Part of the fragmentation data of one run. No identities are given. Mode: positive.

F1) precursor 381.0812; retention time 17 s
381.082, 100
379.146, 14
379.066, 1
283.080, 1
282.085, 1
252.070, 1
247.053, 1
247.030, 1
237.063, 1
219.022, 2
217.103, 1
204.079, 1
201.014, 2
176.069, 1
144.101, 1
142.999, 1
133.062, 1
116.069, 2

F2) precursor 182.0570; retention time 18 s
182.056, 100
170.063, 6
165.050, 6
164.081, 5
164.060, 6
159.983, 9
159.962, 11
153.040, 8
145.047, 4
141.955, 12
136.074, 7
128.020, 9
127.019, 8
123.035, 6
119.071, 8
88.933, 8

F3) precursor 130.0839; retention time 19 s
130.084, 100
86.089, 2
85.080, 3
84.076, 25
84.040, 6
84.026, 3

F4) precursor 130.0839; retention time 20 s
130.084, 100
114.085, 3
111.114, 3
86.091, 3
85.078, 2
85.064, 6
84.077, 42
84.054, 2

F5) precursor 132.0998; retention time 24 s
132.100, 51
127.070, 6
93.029, 5
86.093, 100
75.025, 19

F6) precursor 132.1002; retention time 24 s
132.100, 71
117.066, 14
90.944, 9
86.092, 100
86.052, 8

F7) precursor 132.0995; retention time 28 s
132.100, 100
130.045, 9
129.038, 6
122.019, 6
120.040, 6
103.002, 10
90.898, 3
88.021, 7
87.096, 5
86.092, 62
75.021, 5

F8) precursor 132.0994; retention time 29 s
132.100, 98
120.032, 9
113.057, 8
106.025, 11
86.092, 100
86.066, 6
85.060, 8

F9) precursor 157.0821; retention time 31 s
157.083, 100
139.070, 8
139.002, 9
134.040, 10
130.022, 12
129.035, 7
120.032, 7
113.969, 8
90.947, 11

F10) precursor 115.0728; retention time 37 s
115.072, 100
102.038, 6
97.061, 55
97.032, 5
93.031, 12
91.943, 8
90.943, 4

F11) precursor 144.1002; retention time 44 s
144.100, 100
126.023, 7
125.056, 5
122.018, 7
121.960, 8
114.041, 12
85.025, 9

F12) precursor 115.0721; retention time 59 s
115.072, 100
97.060, 45
91.945, 8
90.938, 5
88.069, 8

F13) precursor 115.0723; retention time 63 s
115.074, 100
113.055, 7
97.062, 38

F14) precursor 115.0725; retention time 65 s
115.073, 96
104.042, 9
98.066, 21
97.062, 100
90.943, 16

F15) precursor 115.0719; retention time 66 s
115.073, 100
97.061, 51
90.941, 5

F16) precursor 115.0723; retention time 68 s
115.071, 57
97.062, 100

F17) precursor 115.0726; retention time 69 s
115.072, 100
111.047, 7
100.940, 10
97.059, 40
90.945, 5

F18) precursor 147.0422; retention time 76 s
147.043, 100
136.937, 5
131.971, 4
128.110, 4
119.047, 16
119.028, 6
118.060, 5
112.079, 4
99.083, 4
85.062, 14

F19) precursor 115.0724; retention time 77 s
115.072, 100
113.031, 7
98.061, 7
97.060, 50
79.047, 6

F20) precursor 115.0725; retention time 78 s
115.073, 100
97.061, 54
95.038, 2
90.945, 6
89.035, 2
75.021, 2

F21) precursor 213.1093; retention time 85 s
213.110, 100
195.124, 5
152.054, 7
143.993, 6

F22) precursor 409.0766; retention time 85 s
409.080, 100
407.185, 14
406.015, 7
392.171, 6
324.996, 5
267.047, 5
259.109, 13
252.006, 9
233.029, 31
199.035, 32
177.055, 31
163.054, 7
162.018, 5
145.026, 9
136.063, 8
127.034, 7
117.034, 6
99.099, 5

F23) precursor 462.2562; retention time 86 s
462.259, 19
445.235, 2
305.153, 2
284.180, 9
283.177, 100
265.147, 4
235.124, 1
232.992, 1
225.076, 2
195.120, 2
177.115, 4
145.048, 1
138.085, 1
133.084, 12
112.990, 1
89.057, 11
88.934, 1
85.024, 2

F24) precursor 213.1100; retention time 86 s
213.109, 100
207.109, 5
195.117, 9
171.035, 6
163.148, 9
126.042, 4
123.055, 9
122.039, 8

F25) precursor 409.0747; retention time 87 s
409.073, 100
407.186, 12
375.111, 5
307.117, 6
281.107, 4
281.010, 5
233.027, 35
229.109, 5
199.079, 5
199.035, 20
178.065, 7
177.051, 31
162.041, 10
157.069, 5
156.083, 5
145.037, 9
140.047, 6
89.036, 5

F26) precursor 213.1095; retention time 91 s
213.110, 100
196.134, 7
194.094, 10
180.032, 8
177.123, 5
177.005, 7
161.003, 5
145.028, 5
139.005, 6
111.076, 4

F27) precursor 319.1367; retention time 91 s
319.137, 100
302.106, 2
273.123, 3
269.137, 3
264.069, 3
261.130, 14
214.088, 2
202.081, 2
195.067, 2
177.037, 2
175.016, 3
173.099, 4
172.107, 4
171.100, 9
167.094, 2
163.074, 4
145.038, 3
142.999, 2

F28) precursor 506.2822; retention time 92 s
506.280, 61
504.208, 4
352.114, 4
329.219, 4
328.204, 16
327.203, 100
327.140, 4
309.090, 5
239.154, 6
238.063, 4
207.063, 10
177.109, 7
177.058, 8
164.073, 4
160.076, 4
133.083, 17
113.020, 4
89.055, 13

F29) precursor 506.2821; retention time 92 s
506.284, 30
489.252, 2
485.146, 2
329.209, 3
328.205, 13
327.203, 100
313.080, 2
261.141, 2
239.152, 2
221.139, 2
177.112, 9
177.055, 2
145.047, 2
145.032, 2
134.086, 2
133.084, 17
105.030, 4
89.055, 17

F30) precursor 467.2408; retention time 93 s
467.243, 100
465.199, 8
465.156, 10
448.167, 7
446.065, 8
303.125, 10
286.111, 7
221.029, 6
206.940, 6
202.086, 11
184.111, 7
165.077, 6
160.077, 17
133.028, 6
122.093, 6
117.032, 6
95.038, 6
86.029, 7

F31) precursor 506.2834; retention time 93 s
506.282, 34
486.232, 2
448.231, 1
409.996, 1
341.190, 1
329.204, 2
328.206, 19
327.203, 100
316.131, 1
245.135, 1
178.117, 2
177.111, 4
163.059, 1
148.043, 2
145.084, 1
133.085, 10
119.084, 2
89.056, 7

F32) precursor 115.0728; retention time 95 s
115.072, 100
100.939, 6
98.060, 5
97.062, 57
97.026, 6
90.944, 4

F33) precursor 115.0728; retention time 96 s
115.074, 100
113.094, 5
97.061, 52
97.024, 4
90.942, 11

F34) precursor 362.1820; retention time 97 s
346.261, 41
345.253, 17
319.077, 20
291.125, 18
273.119, 19
248.144, 21
223.134, 80
206.124, 23
205.120, 100
187.114, 26
183.080, 17
167.115, 16
167.070, 19
160.121, 19
159.118, 21
125.056, 16
121.054, 16
87.040, 21

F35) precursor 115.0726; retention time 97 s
115.072, 100
112.045, 10
100.940, 9
97.062, 25
90.946, 6

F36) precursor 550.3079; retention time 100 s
550.307, 42
548.263, 4
509.223, 6
373.236, 4
372.232, 14
371.368, 3
371.275, 2
371.228, 100
283.174, 6
265.169, 3
221.142, 3
207.065, 10
177.112, 6
177.051, 3
134.084, 3
133.081, 13
107.068, 3
89.055, 16

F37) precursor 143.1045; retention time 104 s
143.104, 35
133.038, 5
127.132, 3
126.086, 4
125.094, 100
124.085, 5
114.847, 3
113.095, 37
107.082, 29
96.085, 4
95.078, 7
82.068, 3
81.067, 17
79.052, 5

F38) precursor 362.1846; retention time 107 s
343.213, 13
298.111, 19
223.132, 100
223.103, 16
219.152, 17
206.130, 17
205.122, 63
187.110, 32
165.089, 18
163.074, 28
159.118, 32
149.041, 16
142.081, 16
128.002, 13
123.114, 21
120.076, 47
119.084, 18
83.084, 14

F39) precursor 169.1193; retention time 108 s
169.118, 100
153.099, 12
153.063, 5
150.022, 7
133.085, 5
127.072, 5
125.091, 6
109.063, 4

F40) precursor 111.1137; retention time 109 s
111.114, 100
83.097, 5
83.079, 14

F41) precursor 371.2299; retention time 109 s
371.231, 100
369.161, 11
327.206, 13
239.160, 9
223.128, 8
221.135, 12
209.153, 7
207.160, 13
207.067, 24
178.097, 8
178.057, 8
177.116, 30
177.054, 16
146.034, 7
133.084, 72
103.035, 8
90.061, 14
89.055, 68

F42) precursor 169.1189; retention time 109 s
169.119, 100
156.089, 5
156.042, 9
151.110, 6
151.075, 7
150.097, 4
150.062, 10
148.019, 6
146.053, 8
143.017, 9
133.085, 9
130.013, 12
124.081, 12
123.076, 11
109.058, 15
107.094, 7
85.953, 6
83.080, 5

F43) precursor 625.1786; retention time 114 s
625.182, 88
608.172, 46
607.167, 100
589.156, 50
529.137, 18
505.130, 41
488.128, 27
487.124, 68
469.119, 27
439.105, 23
409.095, 22
385.092, 30
367.084, 27
355.083, 40
337.072, 23
325.072, 16
319.084, 27
303.050, 26

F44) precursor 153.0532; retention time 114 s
153.052, 100
149.009, 6
139.942, 5
126.066, 8
125.058, 36
113.961, 4
111.041, 3
95.045, 3
93.030, 37

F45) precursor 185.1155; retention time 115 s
185.115, 100
180.037, 12
160.973, 10
155.028, 13
140.089, 14
116.983, 9

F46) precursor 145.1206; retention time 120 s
145.121, 12
128.111, 4
127.109, 100
110.102, 2
109.098, 93
81.067, 3

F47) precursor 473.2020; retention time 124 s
471.182, 20
459.280, 52
231.050, 35
225.149, 100
222.114, 13
208.139, 34
207.138, 87
190.134, 13
189.126, 27
175.150, 15
175.114, 16
147.116, 15
145.049, 14
133.083, 43
131.049, 13
123.109, 19
89.057, 21
85.025, 13

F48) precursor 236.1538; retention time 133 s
219.090, 7
201.073, 4
195.122, 3
193.014, 3
182.104, 5
177.124, 3
173.100, 100
172.095, 3
170.074, 4
164.096, 11
149.137, 4
145.073, 5
136.062, 3
127.111, 3
127.073, 3
117.101, 3
109.099, 3
107.082, 3

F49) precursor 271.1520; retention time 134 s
271.152, 100
268.870, 1
253.194, 1
247.084, 8
231.084, 1
219.086, 1
215.090, 2
215.056, 1
208.121, 1
207.117, 2
203.091, 2
197.059, 1
177.008, 2
167.096, 2
161.009, 1
140.985, 2
127.111, 1
105.028, 1

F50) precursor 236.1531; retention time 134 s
236.151, 13
221.152, 8
219.093, 13
217.117, 6
199.055, 5
191.111, 12
189.060, 7
179.024, 6
174.103, 8
173.100, 100
164.098, 8
163.033, 9
158.994, 7
158.091, 11
127.031, 6
109.099, 5
83.092, 10
81.067, 9

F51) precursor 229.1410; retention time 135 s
229.139, 100
224.093, 3
213.150, 4
208.003, 3
204.967, 2
185.100, 2
183.013, 2
181.956, 4
172.997, 3
155.069, 3
133.015, 3
114.942, 3
98.972, 3
84.040, 2

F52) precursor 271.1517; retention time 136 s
271.151, 100
269.088, 1
261.085, 1
252.093, 1
251.088, 1
250.113, 1
247.088, 2
243.070, 1
232.037, 1
229.077, 1
225.084, 1
165.058, 1
153.005, 1
123.039, 1
109.098, 1
105.022, 1

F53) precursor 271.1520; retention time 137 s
271.152, 100
269.140, 1
253.195, 1
249.118, 1
249.051, 1
247.088, 2
242.066, 1
211.064, 1
201.075, 1
191.025, 1
189.047, 1
177.008, 1
173.010, 1
163.024, 1
131.049, 1
130.071, 1
107.072, 1
86.942, 1

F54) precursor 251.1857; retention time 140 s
251.187, 66
235.070, 8
220.028, 8
191.059, 11
180.108, 9
176.142, 11
175.132, 22
167.078, 8
155.056, 9
149.010, 8
135.102, 21
127.077, 8
118.092, 20
117.087, 100
116.080, 7
115.071, 16
99.076, 10
87.007, 10

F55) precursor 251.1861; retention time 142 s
251.188, 72
245.106, 12
241.015, 10
229.097, 8
213.014, 6
193.145, 11
177.129, 8
175.133, 44
137.109, 10
135.099, 6
118.091, 16
117.088, 100
116.077, 8
115.071, 7
100.080, 8
99.077, 43
89.937, 7
77.055, 9

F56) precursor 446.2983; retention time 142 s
446.299, 82
431.274, 8
430.282, 27
429.271, 100
429.208, 8
311.150, 11
251.146, 7
199.099, 10
197.120, 15
180.114, 9
177.114, 28
175.092, 7
147.098, 24
137.025, 8
133.082, 19
103.070, 23
89.057, 16
85.024, 7

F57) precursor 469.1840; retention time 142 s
467.152, 31
463.192, 18
452.179, 17
451.172, 74
433.154, 14
415.157, 17
407.179, 17
389.176, 20
325.144, 65
307.122, 18
271.107, 20
223.132, 15
192.086, 24
191.081, 100
184.093, 14
175.083, 14
147.080, 17
145.029, 15

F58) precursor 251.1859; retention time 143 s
251.189, 66
242.996, 8
229.030, 12
223.012, 5
195.148, 5
194.998, 5
193.150, 7
191.127, 6
185.025, 5
184.068, 6
175.134, 25
156.060, 6
150.047, 6
135.097, 15
123.115, 5
118.093, 10
117.088, 100
77.058, 5

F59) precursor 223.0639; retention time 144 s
223.064, 100
221.044, 10
214.987, 13
209.011, 34
208.031, 20
207.031, 43
205.125, 10
204.998, 20
191.003, 11
190.070, 18
169.032, 24
162.037, 16
159.056, 17
154.986, 11
124.069, 6

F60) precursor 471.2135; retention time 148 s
471.215, 100
426.146, 9
282.119, 4
249.125, 4
231.049, 6
225.148, 4
209.153, 4
207.137, 6
207.062, 8
177.043, 4
161.127, 4
160.076, 4
147.100, 4
133.100, 4
133.082, 11
127.035, 7
123.079, 5
89.055, 4

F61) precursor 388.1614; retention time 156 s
388.163, 76
369.101, 14
350.170, 14
266.086, 15
249.061, 66
231.103, 20
231.049, 100
229.079, 14
189.040, 28
177.052, 28
159.026, 13
150.084, 16
145.046, 43
127.036, 55
117.019, 16
105.014, 94
87.009, 15
85.023, 18

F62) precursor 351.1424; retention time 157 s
351.145, 100
298.188, 13
271.056, 11
265.148, 22
261.066, 10
248.138, 10
247.130, 58
231.052, 26
225.050, 10
191.087, 10
166.074, 10
145.046, 15
133.079, 9
127.035, 33
126.997, 32
125.098, 11
105.064, 15
97.024, 10

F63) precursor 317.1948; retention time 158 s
317.196, 100
295.120, 11
263.100, 9
263.045, 11
255.124, 11
245.040, 9
234.858, 10
194.044, 8
193.013, 9
190.023, 10
162.050, 9
155.097, 13
149.060, 12
133.083, 21
118.062, 13
102.063, 19
81.067, 9
81.030, 9

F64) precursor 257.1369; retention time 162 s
257.138, 100
255.112, 5
251.081, 6
218.025, 8
201.059, 9
191.017, 6
181.007, 9
175.115, 8
149.095, 8
140.981, 6
129.065, 5
125.061, 9
123.113, 5
107.091, 8

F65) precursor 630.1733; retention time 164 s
630.170, 13
477.115, 6
476.115, 21
465.135, 19
449.146, 20
431.138, 7
395.065, 7
377.057, 6
331.099, 5
305.092, 4
304.092, 17
303.088, 100
301.070, 5
177.054, 9
153.017, 10
147.060, 6
129.052, 13
85.025, 9

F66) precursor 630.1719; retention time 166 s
630.174, 14
477.119, 5
476.118, 25
466.147, 4
465.141, 21
450.147, 6
449.149, 19
377.052, 4
345.101, 5
331.094, 4
304.092, 13
303.087, 100
195.030, 5
177.053, 12
153.017, 13
147.062, 11
129.052, 9
85.024, 6

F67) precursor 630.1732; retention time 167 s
630.170, 20
476.118, 35
465.140, 34
450.150, 4
449.143, 23
431.138, 8
413.126, 6
377.058, 12
359.046, 4
345.099, 5
331.105, 9
304.093, 10
303.087, 100
177.053, 13
153.017, 16
147.064, 11
129.053, 8
85.023, 12

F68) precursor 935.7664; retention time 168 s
667.150, 24
630.666, 15
610.188, 17
609.181, 61
465.149, 12
463.116, 21
395.059, 29
393.053, 15
377.051, 16
359.046, 16
303.088, 60
302.074, 21
301.069, 100
258.058, 15
218.980, 19
177.050, 19
163.037, 13
153.021, 17

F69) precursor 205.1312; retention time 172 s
205.133, 100
197.133, 5
196.129, 3
179.128, 6
178.115, 14
147.067, 6
147.038, 5
141.093, 3
135.039, 5
109.065, 6

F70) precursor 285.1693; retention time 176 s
285.168, 100
267.151, 12
266.184, 11
258.013, 7
220.055, 7
211.134, 60
193.121, 20
185.175, 11
184.172, 13
175.042, 13
169.084, 8
169.012, 9
161.088, 10
157.095, 7
147.108, 12
115.972, 7
113.064, 8
81.028, 13

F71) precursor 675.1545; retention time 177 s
675.158, 100
673.384, 18
673.281, 11
672.390, 47
671.380, 40
642.083, 5
613.148, 5
369.117, 5
369.059, 8
353.035, 14
351.130, 5
349.128, 21
348.087, 7
347.083, 12
332.057, 5
329.089, 21
223.131, 6
167.106, 5

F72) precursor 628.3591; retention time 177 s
628.365, 100
626.288, 7
405.139, 7
372.128, 9
369.124, 7
325.277, 8
324.264, 10
323.260, 15
319.067, 13
317.073, 16
314.087, 8
305.253, 11
207.066, 64
175.038, 16
139.112, 8
127.110, 11
123.113, 10
95.041, 7

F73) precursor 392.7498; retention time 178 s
391.233, 24
390.224, 14
376.223, 13
288.040, 14
221.139, 32
219.125, 22
210.112, 12
186.118, 13
178.055, 18
177.126, 16
147.032, 22
144.104, 14
133.085, 33
124.079, 15
120.087, 13
107.065, 15
89.056, 100
80.048, 23

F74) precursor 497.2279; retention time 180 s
497.228, 100
495.284, 18
455.223, 20
454.208, 15
429.094, 13
398.187, 15
334.082, 19
319.074, 13
311.149, 13
301.214, 19
299.261, 19
262.118, 18
253.167, 16
240.089, 13
216.103, 13
207.065, 14
205.137, 18
166.052, 30

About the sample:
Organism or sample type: Citrus sinensis
Acquired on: maXis 4G
Study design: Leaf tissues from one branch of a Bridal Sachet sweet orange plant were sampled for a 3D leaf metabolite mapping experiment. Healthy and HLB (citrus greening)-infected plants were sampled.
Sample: extract: ethanol (100%); material: leaf
Data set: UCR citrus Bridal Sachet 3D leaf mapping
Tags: citrus, orange, HLB, greening, leaf
